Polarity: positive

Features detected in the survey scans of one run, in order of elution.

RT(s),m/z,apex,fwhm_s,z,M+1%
22,506.088,5.0e3,2,-,-
22,409.001,4.0e3,1,-,-
22,746.218,3.5e3,2,-,-
22,226.071,2.7e3,1,-,-
22,604.068,2.6e3,2,-,-
22,543.376,1.4e4,1,-,-
22,114.067,1.4e4,2,-,-
22,527.399,1.2e4,1,-,-
22,652.233,1.0e4,1,1,23
22,668.143,9.0e3,2,1,20
22,129.066,7.7e3,2,-,-
22,479.052,6.7e3,3,-,-
22,235.093,6.0e3,2,-,-
22,594.230,5.3e3,1,-,-
22,624.244,4.0e3,2,-,-
22,646.201,3.8e3,2,-,-
22,647.118,3.7e3,1,-,-
22,501.041,3.4e3,1,-,-
22,730.248,3.2e3,2,1,34
23,171.151,2.1e4,2,-,-
23,641.104,1.7e4,2,1,16
23,427.310,1.7e4,1,-,-
23,138.055,9.7e3,2,-,-
23,487.034,9.1e3,1,-,-
23,584.163,8.9e3,2,1,21
23,568.190,7.9e3,2,1,19
23,308.093,7.9e3,3,-,-
23,663.095,7.3e3,2,-,-
23,332.098,6.5e3,2,-,-
23,352.065,5.7e3,2,-,-
23,503.008,5.1e3,2,-,-
23,300.057,4.2e3,2,-,-
23,471.063,4.2e3,1,-,-
23,612.049,3.7e3,1,-,-
23,679.065,3.4e3,2,-,-
23,825.149,3.2e3,1,-,-
23,158.129,3.0e3,1,-,-
23,256.017,2.8e3,2,-,-
23,370.076,2.6e3,2,-,-
23,625.128,2.6e3,2,-,-
23,244.082,1.8e4,2,-,-
23,272.068,9.4e3,6,-,-
23,260.053,7.6e3,3,-,-
23,228.978,7.1e3,2,-,-
23,803.158,6.8e3,2,-,-
23,260.172,6.3e3,3,-,-
23,422.110,4.3e3,2,-,-
23,782.300,3.8e3,1,-,-
23,473.125,3.3e3,2,-,-
23,563.023,3.2e3,2,-,-
23,227.066,2.8e3,3,-,-
23,830.197,2.7e3,2,-,-
23,263.018,2.0e4,3,-,-
23,230.097,2.0e4,2,-,-
23,229.121,1.8e4,2,-,-
23,369.252,1.5e4,2,1,22
23,374.216,8.5e3,2,-,-
23,317.196,6.5e3,2,-,-
23,231.101,6.3e3,2,-,-
23,249.110,6.2e3,1,-,-
23,388.231,5.8e3,2,-,-
23,329.196,4.7e3,2,1,25
23,362.013,4.4e3,2,-,-
23,488.262,4.2e3,2,-,-
23,333.145,4.0e3,2,-,-
23,301.044,3.7e3,2,-,-
23,345.219,3.7e3,1,-,-
23,371.104,3.7e3,2,-,-
23,201.089,3.3e3,2,-,-
23,406.138,3.1e3,1,-,-
23,461.250,3.0e3,2,-,-
23,233.027,3.0e3,4,-,-
23,391.149,2.8e3,2,-,-
23,430.244,2.5e3,2,-,-
24,158.028,2.2e4,8,-,-
24,499.121,1.7e4,1,-,-
24,176.038,1.4e4,2,-,-
24,327.071,1.3e4,2,-,-
24,186.110,1.3e4,2,-,-
24,348.072,1.2e4,3,-,-
24,136.062,1.1e4,2,-,-
24,272.173,7.7e3,2,-,-
24,353.094,7.2e3,7,2,28
24,112.050,6.8e3,2,-,-
24,194.049,6.7e3,2,-,-
24,187.110,6.3e3,2,-,-
24,282.119,6.1e3,2,-,-
24,441.115,5.9e3,2,-,-
24,416.226,5.7e3,1,-,-
24,343.212,5.7e3,2,-,-
24,304.162,5.3e3,4,-,-
24,306.133,4.9e3,2,-,-
24,314.083,4.5e3,2,-,-
24,377.053,4.1e3,3,-,-
24,431.240,3.8e3,2,-,-
24,178.088,3.6e3,1,-,-
24,125.072,3.5e3,1,-,-
24,238.039,3.4e3,2,-,-
24,537.074,3.2e3,1,-,-
24,334.129,3.2e3,2,-,-
